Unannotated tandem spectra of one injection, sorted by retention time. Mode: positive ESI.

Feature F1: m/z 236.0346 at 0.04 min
m=57.071 h=7
m=72.938 h=8
m=84.960 h=23
m=90.948 h=15
m=125.961 h=8
m=133.017 h=9
m=135.946 h=7
m=149.961 h=11
m=157.966 h=16
m=161.012 h=100
m=175.977 h=16
m=179.023 h=55
m=207.876 h=10
m=225.887 h=11

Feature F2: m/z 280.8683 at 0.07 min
m=57.071 h=9
m=149.024 h=29
m=150.027 h=30
m=151.977 h=11
m=161.998 h=28
m=163.977 h=21
m=177.044 h=8
m=180.889 h=7
m=208.884 h=96
m=226.894 h=100
m=230.869 h=10
m=248.879 h=10
m=252.884 h=12
m=253.881 h=7

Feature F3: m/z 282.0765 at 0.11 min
m=107.951 h=20
m=125.961 h=25
m=133.966 h=25
m=151.029 h=15
m=151.977 h=42
m=161.998 h=100
m=163.977 h=83
m=177.044 h=15
m=208.883 h=15
m=209.884 h=17
m=226.894 h=16
m=227.896 h=15
m=253.881 h=23
m=263.906 h=17

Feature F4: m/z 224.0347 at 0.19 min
m=73.066 h=7
m=90.948 h=10
m=105.034 h=11
m=107.951 h=9
m=125.961 h=11
m=133.018 h=5
m=133.966 h=5
m=149.024 h=100
m=150.027 h=13
m=151.977 h=11
m=161.998 h=13
m=163.941 h=9
m=163.977 h=13
m=177.055 h=15

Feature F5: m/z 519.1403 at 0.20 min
m=73.048 h=14
m=84.960 h=3
m=91.058 h=35
m=149.045 h=17
m=167.056 h=45
m=225.044 h=7
m=239.095 h=7
m=281.050 h=13
m=283.032 h=4
m=299.063 h=100
m=300.063 h=12
m=344.978 h=25
m=345.978 h=3
m=359.028 h=7

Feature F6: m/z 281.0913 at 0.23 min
m=133.018 h=19
m=149.024 h=25
m=150.027 h=23
m=151.028 h=12
m=151.977 h=15
m=159.033 h=14
m=161.998 h=39
m=163.977 h=30
m=177.044 h=21
m=205.039 h=12
m=208.883 h=98
m=223.049 h=12
m=226.894 h=100
m=230.869 h=13

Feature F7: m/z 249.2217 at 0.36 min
m=57.071 h=5
m=71.086 h=5
m=90.948 h=4
m=133.102 h=5
m=149.982 h=4
m=150.068 h=33
m=160.002 h=10
m=160.125 h=12
m=161.097 h=100
m=161.982 h=8
m=162.100 h=9
m=165.993 h=4
m=176.120 h=11
m=231.211 h=5

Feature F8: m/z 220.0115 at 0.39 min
m=57.071 h=100
m=90.948 h=83
m=111.081 h=63
m=134.995 h=64
m=135.946 h=53
m=137.096 h=62
m=149.961 h=58
m=161.012 h=77
m=163.002 h=80
m=165.091 h=61
m=175.148 h=52
m=178.986 h=59
m=191.060 h=69
m=193.159 h=88

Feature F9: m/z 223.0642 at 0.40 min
m=90.948 h=12
m=107.951 h=7
m=125.961 h=10
m=149.024 h=100
m=149.961 h=8
m=150.027 h=6
m=151.977 h=7
m=157.966 h=11
m=161.012 h=7
m=161.998 h=9
m=163.941 h=6
m=163.977 h=9
m=175.977 h=12
m=177.055 h=31

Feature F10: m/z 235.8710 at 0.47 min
m=57.071 h=8
m=84.960 h=21
m=90.948 h=13
m=107.951 h=6
m=125.961 h=8
m=133.018 h=9
m=149.961 h=10
m=157.966 h=12
m=161.012 h=100
m=175.977 h=12
m=179.023 h=55
m=179.107 h=6
m=217.196 h=6
m=218.111 h=8

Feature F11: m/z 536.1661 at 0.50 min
m=73.048 h=5
m=91.058 h=20
m=149.045 h=16
m=167.056 h=44
m=221.961 h=19
m=225.045 h=5
m=239.094 h=5
m=239.972 h=4
m=281.051 h=14
m=299.062 h=100
m=300.063 h=17
m=344.977 h=24
m=359.029 h=11
m=415.037 h=6

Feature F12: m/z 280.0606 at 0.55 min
m=57.071 h=15
m=133.017 h=3
m=149.024 h=100
m=150.027 h=14
m=151.028 h=2
m=177.043 h=3
m=180.888 h=3
m=190.873 h=2
m=208.883 h=34
m=226.894 h=37
m=230.869 h=5
m=248.879 h=4
m=252.885 h=3
m=276.874 h=2

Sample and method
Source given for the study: environmental samples
Run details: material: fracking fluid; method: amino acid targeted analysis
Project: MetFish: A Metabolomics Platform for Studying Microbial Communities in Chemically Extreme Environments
